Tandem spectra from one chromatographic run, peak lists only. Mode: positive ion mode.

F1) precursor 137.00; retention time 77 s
strong (>30%): 90.48 97.99 107.00 116.00 127.51
medium (5-30%): 108.49 109.00 116.51 117.50 118.00 125.01 127.53 134.92 134.98

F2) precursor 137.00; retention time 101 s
strong (>30%): 97.99 107.00 116.01
medium (5-30%): 76.97 90.48 97.51 98.99 108.00 108.49 114.54 123.99 124.02 125.01 133.98

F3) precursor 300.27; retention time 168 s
strong (>30%): 300.28
medium (5-30%): 122.55 137.60 171.11 177.09 179.96 199.49 209.15 213.10 220.93 223.10 251.61 261.18 269.13

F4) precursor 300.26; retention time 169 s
strong (>30%): 300.28
medium (5-30%): 140.14
weak (<5%): 104.31 147.09 147.93 162.97 198.22 235.17 240.99 243.73 261.12 298.12 298.31 299.96

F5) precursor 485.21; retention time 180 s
strong (>30%): 337.26 412.29 413.26 470.29 485.23
medium (5-30%): 183.26 229.04 346.17 414.27 430.30 431.29 435.60 466.31 483.27

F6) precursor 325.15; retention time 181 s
strong (>30%): 325.16
medium (5-30%): 203.09
weak (<5%): 64.81 125.85 169.05 171.10 173.13 180.07 202.09 229.62 232.09 265.27 280.03 297.60

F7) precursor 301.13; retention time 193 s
strong (>30%): 301.14
medium (5-30%): 89.13 115.04 142.13 162.97 193.99 209.10 221.59 223.95 240.02 241.00 300.76 301.08 301.21

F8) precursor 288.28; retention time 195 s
strong (>30%): 286.31 288.29
medium (5-30%): 113.06 176.65 183.05 187.07 220.03 227.08 228.10 244.27 245.11 248.63 286.28 286.56

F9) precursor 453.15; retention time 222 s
strong (>30%): 453.17
medium (5-30%): 172.21 201.65 202.96 226.90 299.92 316.87 330.61 333.00 363.45 373.27 385.04 391.21 412.71

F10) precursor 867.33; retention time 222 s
strong (>30%): 453.17 454.17
medium (5-30%): 69.55 226.95 411.22 437.20 455.06 455.17 456.17 457.17 522.14 697.99 775.22 791.31

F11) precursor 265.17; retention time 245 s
strong (>30%): 265.18
medium (5-30%): 98.97 133.10 146.21 160.92 181.11 195.51 210.10 213.95 215.12 236.09 246.05 260.94 263.12

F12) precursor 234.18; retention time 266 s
strong (>30%): 234.19
medium (5-30%): 105.03 154.94 212.94
weak (<5%): 114.98 148.16 148.86 149.40 177.96 182.50 192.63 202.11 203.10 206.15

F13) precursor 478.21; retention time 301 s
strong (>30%): 478.23
medium (5-30%): 203.04 228.10 275.20 287.66 305.86 314.49 387.84 388.15 400.94 415.58 432.87 433.48 476.21

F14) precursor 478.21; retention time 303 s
strong (>30%): 478.23
medium (5-30%): 476.22
weak (<5%): 276.19 292.90 360.36 363.14 374.52 395.41 397.95 401.23 404.03 428.19 446.25 460.66

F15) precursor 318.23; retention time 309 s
strong (>30%): 318.24
medium (5-30%): 135.08 163.07 175.53 204.90 207.48 220.93 233.93 234.96 237.88 240.99 287.10 287.87 305.97

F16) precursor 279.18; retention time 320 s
strong (>30%): 279.19
medium (5-30%): 75.73 109.10 120.81 215.03 221.94 235.55 238.07 240.25 246.07 264.11 277.14 277.18 279.23

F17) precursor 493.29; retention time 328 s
strong (>30%): 493.32
medium (5-30%): 69.76 77.54 197.14 220.94 222.91 224.96 250.90 365.14 409.68 442.19 446.19 491.15 493.08

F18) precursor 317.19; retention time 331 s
strong (>30%): 315.23 317.21
medium (5-30%): 94.46 94.73 127.08 235.13 237.18 249.84 260.08 269.17 273.69 283.13 297.94 315.20

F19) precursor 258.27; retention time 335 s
strong (>30%): 258.28
medium (5-30%): 83.67 101.01 105.38 107.09 189.16 192.98 207.18 211.20 215.03 232.91 256.30 258.31
weak (<5%): 181.09

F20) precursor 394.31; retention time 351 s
strong (>30%): 394.33
medium (5-30%): 149.03 162.98 168.00 310.94 316.94 317.21 318.21 319.07 325.03 331.89 352.10 355.23 392.32

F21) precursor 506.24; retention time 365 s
strong (>30%): 506.27
weak (<5%): 164.11 192.10 317.09 330.12 371.17 374.19 391.07 394.35 415.49 442.29 504.30 506.14 506.33

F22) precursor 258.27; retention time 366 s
strong (>30%): 258.28
medium (5-30%): 93.07 240.27 256.30
weak (<5%): 91.18 95.09 123.08 162.98 167.14 169.19 215.95 224.48 229.05 238.14

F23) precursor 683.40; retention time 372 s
strong (>30%): 683.43
medium (5-30%): 637.74
weak (<5%): 93.23 145.03 199.10 220.10 269.94 407.19 407.27 506.93 518.88 533.39 557.90 636.86

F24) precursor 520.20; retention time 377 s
strong (>30%): 520.22
medium (5-30%): 191.61 438.01
weak (<5%): 178.12 300.10 311.12 336.56 401.17 415.90 441.56 460.19 489.92 490.08 506.55

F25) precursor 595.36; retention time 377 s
strong (>30%): 595.38
medium (5-30%): 248.21 542.28
weak (<5%): 192.99 217.06 230.11 243.11 317.26 375.20 425.08 500.12 508.24 518.28 595.60

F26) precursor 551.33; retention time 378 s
strong (>30%): 551.35
medium (5-30%): 171.06
weak (<5%): 70.86 199.09 200.11 230.12 243.12 271.11 333.56 403.14 433.98 463.44 505.81 518.93

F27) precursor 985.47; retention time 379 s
strong (>30%): 504.25 506.25
medium (5-30%): 505.25 507.25

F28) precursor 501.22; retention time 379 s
strong (>30%): 444.23
medium (5-30%): 148.07 167.03 290.21 408.25 426.26 445.23
weak (<5%): 501.25

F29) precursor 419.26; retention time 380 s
strong (>30%): 419.28
medium (5-30%): 148.07 293.14 333.16 419.18
weak (<5%): 112.54 187.07 215.09 242.95 260.23 375.03 378.20 378.24 405.98

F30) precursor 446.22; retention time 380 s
strong (>30%): 446.24
medium (5-30%): 167.02 211.88 218.86 224.66 289.95 303.37 344.82 349.17 366.15 391.52 401.16 421.20 422.20

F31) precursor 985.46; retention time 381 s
strong (>30%): 504.25 506.26
medium (5-30%): 275.17 426.28 444.24 505.25 505.85 507.26 508.25 717.21 985.59
weak (<5%): 356.90 504.34 506.84

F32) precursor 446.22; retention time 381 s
strong (>30%): 446.24
weak (<5%): 146.10 365.14 377.70

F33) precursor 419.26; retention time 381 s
strong (>30%): 419.28
medium (5-30%): 171.05 175.15 177.13 315.05 334.16 374.00 392.24 419.18
weak (<5%): 155.07 219.05 293.14 326.87 374.88

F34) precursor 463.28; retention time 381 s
strong (>30%): 463.30
medium (5-30%): 207.03 377.19 419.18
weak (<5%): 171.06 214.63 243.12 252.28 269.44 330.87 338.16 393.88 409.89 463.22

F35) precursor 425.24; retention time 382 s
strong (>30%): 168.06 169.04 171.04 392.23 393.24
medium (5-30%): 65.70 151.08 172.06 186.07 322.37 394.23 395.24 425.27 425.31

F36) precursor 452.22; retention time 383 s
strong (>30%): 449.24 450.24
medium (5-30%): 270.91 283.64 337.01 345.94 354.24 369.39 371.20 397.18 408.23 431.24 448.26 450.33

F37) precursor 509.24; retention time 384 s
strong (>30%): 506.25 507.25 507.33
medium (5-30%): 446.22
weak (<5%): 505.25

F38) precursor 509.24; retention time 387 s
strong (>30%): 506.25 507.25 507.33
medium (5-30%): 148.07 193.11 446.22 447.23 505.26 509.27
weak (<5%): 164.11 170.10 408.25 509.35

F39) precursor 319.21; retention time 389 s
strong (>30%): 319.22
medium (5-30%): 68.49 208.09 219.91 225.59 239.61 252.05 257.20 258.28 277.26 291.57 303.23 311.91 317.21

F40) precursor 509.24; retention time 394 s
strong (>30%): 506.25 507.25
medium (5-30%): 111.10 148.08 174.94 290.92 305.92 379.16 399.25 446.23 460.04 470.30 507.33 509.26

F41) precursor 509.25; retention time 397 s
strong (>30%): 506.25 507.25 507.33
medium (5-30%): 258.93 288.91 371.26 429.19 429.88 448.30 467.14 506.36 509.29 509.32 509.63

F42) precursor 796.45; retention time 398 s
strong (>30%): 796.49
medium (5-30%): 226.95 430.91 490.93 658.13 659.79 669.39 670.39 672.74 680.41 713.77 731.97 749.00 796.64

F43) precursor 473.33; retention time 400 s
strong (>30%): 473.35
medium (5-30%): 91.06 149.34 200.95 204.00 218.09 330.17 369.86 405.00 422.17 425.47 433.14 473.25 473.29

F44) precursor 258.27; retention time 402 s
strong (>30%): 258.28
medium (5-30%): 63.46 66.85 94.30 151.11 178.99 207.17 212.91 222.91 235.10 240.28 241.28 256.16 256.30

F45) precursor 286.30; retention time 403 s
strong (>30%): 286.31
medium (5-30%): 111.10 124.33 155.09 156.15 167.91 173.15 223.26 223.86 241.17 241.24 242.09 257.95 264.53

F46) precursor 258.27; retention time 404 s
strong (>30%): 258.28
medium (5-30%): 62.46 91.10 108.12 141.04 169.05 214.91 256.26
weak (<5%): 92.04 129.99 185.09 232.93 236.09 239.62

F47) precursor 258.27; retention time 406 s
strong (>30%): 258.28
medium (5-30%): 114.06 133.10 149.19 153.24 154.98 160.05 202.90 203.09 219.02 229.18 236.97 243.13 256.30

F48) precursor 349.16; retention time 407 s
strong (>30%): 349.18
medium (5-30%): 270.31 347.22
weak (<5%): 134.67 158.93 194.03 198.98 230.87 264.50 300.91 306.22 319.04 326.34 347.18

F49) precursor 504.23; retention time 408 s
strong (>30%): 504.25
medium (5-30%): 241.09 288.92 308.00 352.21 359.89 366.43 371.16 394.69 419.19 437.19 437.30 457.30 475.22

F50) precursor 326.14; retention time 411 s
strong (>30%): 326.16
medium (5-30%): 119.09 144.00 235.14 249.12 264.90 272.45 279.65 285.27 286.31 307.27 324.35 326.06 326.38

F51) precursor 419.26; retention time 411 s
strong (>30%): 419.28
medium (5-30%): 132.99 171.06 209.14 216.93 281.90 310.21 313.21 344.02 349.17 350.89 370.91 379.16 419.18

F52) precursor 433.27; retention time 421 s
strong (>30%): 430.39 433.29
medium (5-30%): 158.97 226.95 288.92 311.28 311.30 312.29 317.91 396.38 430.29 431.27 431.31 431.39

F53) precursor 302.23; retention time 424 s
strong (>30%): 302.25
medium (5-30%): 98.92 113.13 128.95 133.10 164.52 172.11 184.15 191.07 222.12 235.95 254.07 288.52 302.19

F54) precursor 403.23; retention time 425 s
strong (>30%): 403.25
medium (5-30%): 198.98 300.99 302.25 339.73 363.94 400.29
weak (<5%): 166.08 172.14 203.54 266.91 315.85 320.81 345.88

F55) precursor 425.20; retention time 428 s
strong (>30%): 425.21
medium (5-30%): 151.22 183.14 218.91 288.92 311.26 339.26 341.20 349.18 360.08 362.07 386.87 406.24 422.30

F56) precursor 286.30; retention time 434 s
strong (>30%): 286.31
medium (5-30%): 284.33
weak (<5%): 78.46 130.16 186.86 216.93 220.94 226.88 242.92 246.96 253.52 267.21 268.30 284.30

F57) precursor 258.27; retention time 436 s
strong (>30%): 258.28
medium (5-30%): 110.11 128.16 135.11 157.08 162.91 165.17 178.98 180.99 203.35 226.65 233.06 234.94 256.25

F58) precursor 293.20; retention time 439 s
strong (>30%): 293.21
medium (5-30%): 156.46 158.97 160.14 174.54 212.88 214.02 214.91 226.95 263.41 273.44 291.12 291.19 293.05

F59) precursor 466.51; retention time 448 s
strong (>30%): 466.53
medium (5-30%): 135.05 149.06 169.12 242.88 317.03 353.30 353.91 354.16 355.32 405.20 407.20 437.24 449.37

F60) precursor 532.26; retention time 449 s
strong (>30%): 532.28
medium (5-30%): 200.96 226.95 251.17 262.95 291.21 319.22 334.89 449.13 472.27 479.40 527.01 532.18 532.39

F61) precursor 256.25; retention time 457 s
strong (>30%): 256.26
weak (<5%): 80.39 119.42 120.28 122.06 142.17 163.15 175.14 189.16 221.10 231.90 236.15 240.26 250.51

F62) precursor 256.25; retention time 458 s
strong (>30%): 256.26
weak (<5%): 69.63 89.71 95.05 102.09 113.53 171.59 174.15 183.92 184.26 188.98 211.61 233.93 254.26

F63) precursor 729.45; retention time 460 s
strong (>30%): 616.38 729.48
medium (5-30%): 158.97 226.95 234.12 367.20 407.23 429.24 482.22 510.25 601.27 617.42 661.70 667.22

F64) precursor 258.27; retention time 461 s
strong (>30%): 256.26 258.28
medium (5-30%): 87.73 118.66 136.05 139.11 169.44 173.06 178.99 199.47 206.54 214.21 216.04 258.32

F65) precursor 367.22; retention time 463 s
strong (>30%): 367.24
medium (5-30%): 156.14 325.22
weak (<5%): 166.39 172.11 177.11 234.86 256.09 277.58 326.26 327.24 350.27 365.13 367.18

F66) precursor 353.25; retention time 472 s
strong (>30%): 353.26
medium (5-30%): 109.10 167.83 192.15 220.93 226.95 257.92 267.16 288.92 295.06 313.20 313.30 331.31 352.97

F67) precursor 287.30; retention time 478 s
strong (>30%): 220.94 287.32
medium (5-30%): 157.05 157.14 209.34 227.90 241.98 285.28 285.34

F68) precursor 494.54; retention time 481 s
strong (>30%): 494.57
medium (5-30%): 226.95 274.95 288.92 345.88 362.92 409.29 424.89 452.49 486.83 492.39 492.56 494.27 494.78

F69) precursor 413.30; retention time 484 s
strong (>30%): 413.32
medium (5-30%): 135.00 232.93 241.23 289.92 296.89 304.26 347.83 365.71 371.17 384.16 410.43 411.23 413.28

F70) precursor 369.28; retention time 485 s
strong (>30%): 327.23 369.30
medium (5-30%): 328.23
weak (<5%): 172.12 195.21 216.52 216.73 238.40 239.90 345.24 346.25

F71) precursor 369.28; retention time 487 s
strong (>30%): 369.30
medium (5-30%): 327.23
weak (<5%): 62.60 205.16 249.89 328.23 329.23 330.20 345.24 347.25 352.47 366.85 367.24 369.43

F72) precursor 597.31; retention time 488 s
strong (>30%): 597.34
medium (5-30%): 226.95 248.07 260.12 312.20 317.21 424.89 438.86 439.23 475.31 536.81 594.62 595.40 595.62

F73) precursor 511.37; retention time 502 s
strong (>30%): 509.29 511.40
medium (5-30%): 140.96 220.55 235.16 288.93 306.90 409.29 410.30 412.27 508.58 509.37 509.59 511.32

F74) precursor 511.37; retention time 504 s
strong (>30%): 409.29 511.40
medium (5-30%): 226.95 277.22 337.27 337.32 410.30 411.30 493.39 506.51 508.58 509.29 509.59 511.34

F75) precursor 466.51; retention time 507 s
strong (>30%): 466.53
medium (5-30%): 466.26
weak (<5%): 194.93 265.95 276.14 283.28 330.92 341.15 351.90 354.26 392.85 464.29 466.30 466.81

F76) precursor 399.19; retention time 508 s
strong (>30%): 399.21
weak (<5%): 156.14 230.20 262.91 273.17 274.93 342.79 357.15 365.36 393.26 398.94 399.09 399.31 399.40

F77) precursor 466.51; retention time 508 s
strong (>30%): 466.53
medium (5-30%): 130.09 261.26 262.93 283.80 317.25 327.95 335.84 357.09 399.21 401.20 420.90 466.26 466.43

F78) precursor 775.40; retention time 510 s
strong (>30%): 399.21
medium (5-30%): 76.14 220.62 226.96 259.07 400.21 401.20 505.41
weak (<5%): 158.96 252.92 401.27 442.13 505.86 686.80

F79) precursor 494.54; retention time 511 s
strong (>30%): 494.57
medium (5-30%): 288.93 399.22
weak (<5%): 97.04 121.97 226.96 270.31 292.92 333.94 347.13 424.90 432.65 492.55 494.39

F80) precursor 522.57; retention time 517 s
strong (>30%): 522.60
medium (5-30%): 112.50 259.58 262.92 270.32 272.97 388.64 407.83 425.83 518.87 519.31 520.25 520.34 520.58

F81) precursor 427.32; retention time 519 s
strong (>30%): 226.95 288.92 427.34
medium (5-30%): 158.97 163.12 169.20 220.93 319.02 332.53 362.93 385.19 386.95 424.79 425.29

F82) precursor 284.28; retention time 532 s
strong (>30%): 284.30
weak (<5%): 124.26 130.12 135.47 139.20 172.17 172.50 186.19 214.23 217.11 251.08 264.13 270.48 282.32

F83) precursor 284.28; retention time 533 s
strong (>30%): 284.29
weak (<5%): 55.15 139.15 159.81 172.86 173.96 181.17 207.18 229.98 231.25 261.94 279.68 282.28 284.25

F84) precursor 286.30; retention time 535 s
strong (>30%): 286.31
medium (5-30%): 220.93 284.29
weak (<5%): 183.09 188.42 207.41 244.15 254.07 256.40 268.31 284.10 284.22 286.19 286.37

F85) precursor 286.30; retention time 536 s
strong (>30%): 286.31
medium (5-30%): 284.29
weak (<5%): 130.79 136.12 152.96 160.88 175.00 184.89 187.08 220.93 221.12 231.14 268.26 284.33

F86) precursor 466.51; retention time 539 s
strong (>30%): 466.54
weak (<5%): 139.96 158.97 214.25 226.95 330.92 375.78 381.19 419.31 423.33 430.27 437.69 464.46 466.82

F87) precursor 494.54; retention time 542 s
strong (>30%): 494.57
medium (5-30%): 288.93
weak (<5%): 70.72 170.54 226.95 242.28 243.17 270.32 356.91 361.79 381.30 423.35 428.83 492.55

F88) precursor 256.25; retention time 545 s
strong (>30%): 256.26
medium (5-30%): 250.12
weak (<5%): 62.04 122.44 124.64 125.10 135.51 137.14 137.25 141.13 152.95 153.09 239.50 250.94

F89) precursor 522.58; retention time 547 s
strong (>30%): 522.59
weak (<5%): 174.98 220.93 243.93 270.31 271.31 395.23 426.19 447.42 455.20 480.94 488.81 520.57 522.69

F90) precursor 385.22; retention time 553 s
strong (>30%): 385.23
medium (5-30%): 97.10 146.12 195.11 254.91 291.89 327.20 330.35 382.29 382.44 383.25 383.28 383.36 385.18

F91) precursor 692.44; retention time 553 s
strong (>30%): 692.47
medium (5-30%): 77.57 200.95 216.92 253.16 292.90 310.89 350.91 404.93 420.88 442.27 473.91 520.32 552.84

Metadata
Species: Cyanobacteria
Instrument: maXis
Preparation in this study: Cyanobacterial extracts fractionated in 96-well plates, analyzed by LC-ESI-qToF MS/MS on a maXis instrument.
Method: LC-ESI-qToF MS/MS, maXis
Project: Cyanobacteria
